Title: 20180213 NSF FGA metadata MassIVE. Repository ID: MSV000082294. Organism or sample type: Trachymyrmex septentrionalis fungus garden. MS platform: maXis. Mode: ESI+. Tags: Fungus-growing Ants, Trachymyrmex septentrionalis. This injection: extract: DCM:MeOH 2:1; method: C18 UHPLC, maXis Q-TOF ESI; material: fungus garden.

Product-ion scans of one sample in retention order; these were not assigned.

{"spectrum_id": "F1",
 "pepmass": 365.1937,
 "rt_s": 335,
 "peak_list": [[149.018, 13], [163.125, 17], [184.070, 12], [205.203, 10], [208.103, 10], [253.192, 14], [284.156, 14], [323.226, 10], [333.168, 10], [365.190, 100]]}

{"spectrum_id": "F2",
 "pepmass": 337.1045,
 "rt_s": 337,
 "peak_list": [[105.035, 11], [149.062, 15], [178.037, 7], [224.099, 7], [224.152, 9], [229.153, 9], [238.119, 9], [256.266, 8], [261.182, 7], [337.105, 100]]}

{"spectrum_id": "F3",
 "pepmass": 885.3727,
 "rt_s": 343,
 "peak_list": [[137.060, 32], [184.071, 30], [195.116, 32], [446.124, 26], [645.287, 34], [765.332, 32], [766.335, 49], [825.357, 49], [826.361, 57], [885.383, 100]]}

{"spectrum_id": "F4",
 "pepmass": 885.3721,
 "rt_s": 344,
 "peak_list": [[207.123, 17], [323.180, 25], [705.298, 17], [765.331, 19], [788.859, 20], [796.413, 17], [825.338, 49], [826.354, 29], [827.355, 21], [885.367, 100]]}

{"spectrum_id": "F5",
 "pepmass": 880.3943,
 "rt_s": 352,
 "peak_list": [[184.074, 41], [318.212, 11], [378.248, 17], [379.246, 15], [640.310, 14], [700.330, 17], [760.365, 11], [820.387, 36], [821.369, 28], [880.393, 100]]}

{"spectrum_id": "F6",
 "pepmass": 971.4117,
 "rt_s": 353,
 "peak_list": [[139.042, 13], [279.117, 17], [280.179, 12], [325.232, 12], [525.461, 14], [778.114, 12], [791.355, 15], [911.391, 33], [912.597, 12], [971.402, 100]]}

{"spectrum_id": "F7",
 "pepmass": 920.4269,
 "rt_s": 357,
 "peak_list": [[184.071, 38], [408.205, 19], [415.256, 17], [447.275, 20], [465.287, 22], [595.363, 19], [820.520, 19], [860.397, 40], [887.465, 18], [920.429, 100]]}

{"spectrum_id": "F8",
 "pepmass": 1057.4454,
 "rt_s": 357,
 "peak_list": [[159.112, 18], [287.103, 16], [301.257, 20], [428.313, 16], [551.201, 16], [615.319, 16], [861.234, 15], [967.077, 16], [997.431, 22], [1057.437, 100]]}

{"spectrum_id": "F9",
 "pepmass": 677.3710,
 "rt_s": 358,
 "peak_list": [[184.069, 12], [192.033, 13], [241.119, 11], [263.172, 11], [349.236, 11], [441.348, 11], [503.081, 13], [618.292, 11], [644.359, 12], [677.373, 100]]}

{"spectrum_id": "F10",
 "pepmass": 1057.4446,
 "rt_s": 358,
 "peak_list": [[181.079, 13], [315.194, 16], [414.144, 17], [485.320, 14], [498.810, 16], [681.241, 14], [796.891, 15], [969.385, 24], [997.430, 54], [1057.449, 100]]}

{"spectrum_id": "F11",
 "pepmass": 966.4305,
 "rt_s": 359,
 "peak_list": [[207.120, 12], [221.088, 8], [344.233, 13], [349.213, 9], [465.279, 9], [847.393, 12], [906.397, 23], [906.467, 12], [907.396, 18], [966.430, 100]]}

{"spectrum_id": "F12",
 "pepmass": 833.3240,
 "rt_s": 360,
 "peak_list": [[153.065, 25], [184.069, 39], [209.132, 21], [210.138, 19], [227.142, 17], [344.968, 17], [365.237, 19], [714.280, 28], [733.061, 16], [833.316, 100]]}

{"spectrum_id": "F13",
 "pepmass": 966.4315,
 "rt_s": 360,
 "peak_list": [[121.103, 9], [409.246, 8], [434.238, 7], [464.286, 24], [497.355, 12], [501.377, 9], [847.393, 9], [906.411, 34], [907.425, 11], [966.433, 100]]}

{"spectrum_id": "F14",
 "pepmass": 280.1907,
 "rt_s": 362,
 "peak_list": [[95.093, 18], [135.120, 10], [165.108, 12], [195.085, 18], [212.137, 10], [219.094, 12], [224.130, 100], [225.137, 22], [226.135, 10], [280.194, 66]]}

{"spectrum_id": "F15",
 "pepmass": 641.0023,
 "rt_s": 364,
 "peak_list": [[163.060, 9], [458.345, 10], [478.376, 10], [561.208, 19], [589.200, 11], [602.021, 25], [621.234, 57], [622.239, 18], [639.245, 100], [639.416, 13]]}

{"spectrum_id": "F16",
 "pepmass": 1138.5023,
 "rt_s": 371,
 "peak_list": [[131.081, 5], [147.049, 5], [184.074, 6], [265.121, 5], [399.177, 5], [563.508, 16], [608.175, 6], [817.427, 5], [1136.383, 7], [1138.508, 100]]}

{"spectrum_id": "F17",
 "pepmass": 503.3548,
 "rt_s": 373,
 "peak_list": [[109.099, 9], [125.065, 9], [147.118, 7], [161.130, 8], [197.134, 11], [205.165, 7], [286.800, 6], [287.148, 6], [330.213, 7], [503.355, 100]]}

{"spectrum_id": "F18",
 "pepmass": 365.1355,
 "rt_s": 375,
 "peak_list": [[117.069, 14], [162.130, 12], [184.069, 19], [208.132, 12], [231.057, 18], [275.145, 11], [287.194, 16], [298.223, 12], [341.244, 12], [365.138, 100]]}

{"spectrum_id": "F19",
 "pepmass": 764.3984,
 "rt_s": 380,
 "peak_list": [[115.044, 5], [317.178, 5], [352.284, 5], [362.228, 7], [365.131, 13], [366.133, 5], [389.106, 5], [422.251, 100], [422.304, 6], [423.256, 12]]}

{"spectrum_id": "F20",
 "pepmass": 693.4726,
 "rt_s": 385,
 "peak_list": [[101.102, 9], [127.074, 8], [145.018, 11], [184.076, 18], [248.055, 9], [275.170, 10], [297.236, 11], [607.848, 10], [691.402, 16], [693.473, 100]]}

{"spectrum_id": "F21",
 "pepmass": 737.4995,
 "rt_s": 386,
 "peak_list": [[111.047, 12], [137.049, 9], [179.114, 10], [184.075, 21], [266.190, 10], [314.680, 9], [382.143, 10], [505.243, 10], [589.329, 10], [737.508, 100]]}

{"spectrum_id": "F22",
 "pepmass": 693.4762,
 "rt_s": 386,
 "peak_list": [[183.116, 6], [215.158, 9], [261.159, 6], [288.115, 6], [395.273, 6], [490.160, 5], [552.390, 6], [573.336, 6], [691.440, 14], [693.474, 100]]}

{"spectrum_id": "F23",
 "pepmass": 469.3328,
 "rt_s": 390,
 "peak_list": [[147.120, 22], [189.164, 25], [190.163, 13], [202.166, 21], [205.153, 16], [217.127, 17], [233.153, 27], [299.201, 13], [423.328, 26], [469.330, 100]]}

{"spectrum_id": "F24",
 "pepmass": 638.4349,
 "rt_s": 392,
 "peak_list": [[135.118, 9], [168.001, 8], [181.035, 8], [184.072, 100], [185.076, 21], [217.161, 7], [321.204, 12], [350.069, 7], [520.744, 10], [636.428, 8]]}

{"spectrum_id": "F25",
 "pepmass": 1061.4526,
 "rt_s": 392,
 "peak_list": [[184.073, 12], [493.261, 21], [500.227, 13], [666.416, 13], [761.340, 16], [828.494, 13], [1002.426, 15], [1003.423, 12], [1041.577, 13], [1061.455, 100]]}

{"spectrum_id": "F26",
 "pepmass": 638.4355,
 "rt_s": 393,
 "peak_list": [[137.100, 20], [141.096, 17], [184.075, 100], [269.129, 16], [309.167, 15], [390.195, 18], [495.368, 19], [563.243, 17], [602.017, 16], [635.417, 18]]}

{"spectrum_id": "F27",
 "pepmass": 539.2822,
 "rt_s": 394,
 "peak_list": [[165.091, 41], [183.103, 86], [184.105, 17], [201.113, 31], [225.113, 100], [226.113, 28], [243.121, 32], [367.140, 26], [368.143, 15], [537.322, 25]]}

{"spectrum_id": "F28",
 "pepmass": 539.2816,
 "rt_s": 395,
 "peak_list": [[121.100, 13], [137.099, 9], [165.090, 42], [183.102, 39], [184.104, 15], [201.106, 8], [225.114, 100], [474.709, 8], [495.351, 12], [539.284, 26]]}

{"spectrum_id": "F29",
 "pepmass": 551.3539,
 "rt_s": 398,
 "peak_list": [[109.066, 9], [132.086, 10], [152.076, 10], [155.087, 10], [165.990, 11], [337.305, 13], [463.293, 10], [464.288, 10], [465.260, 14], [551.356, 100]]}

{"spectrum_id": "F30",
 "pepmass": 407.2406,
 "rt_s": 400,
 "peak_list": [[98.979, 12], [123.086, 12], [133.100, 13], [149.099, 12], [195.102, 12], [293.100, 16], [347.218, 46], [348.220, 12], [391.287, 12], [407.237, 100]]}
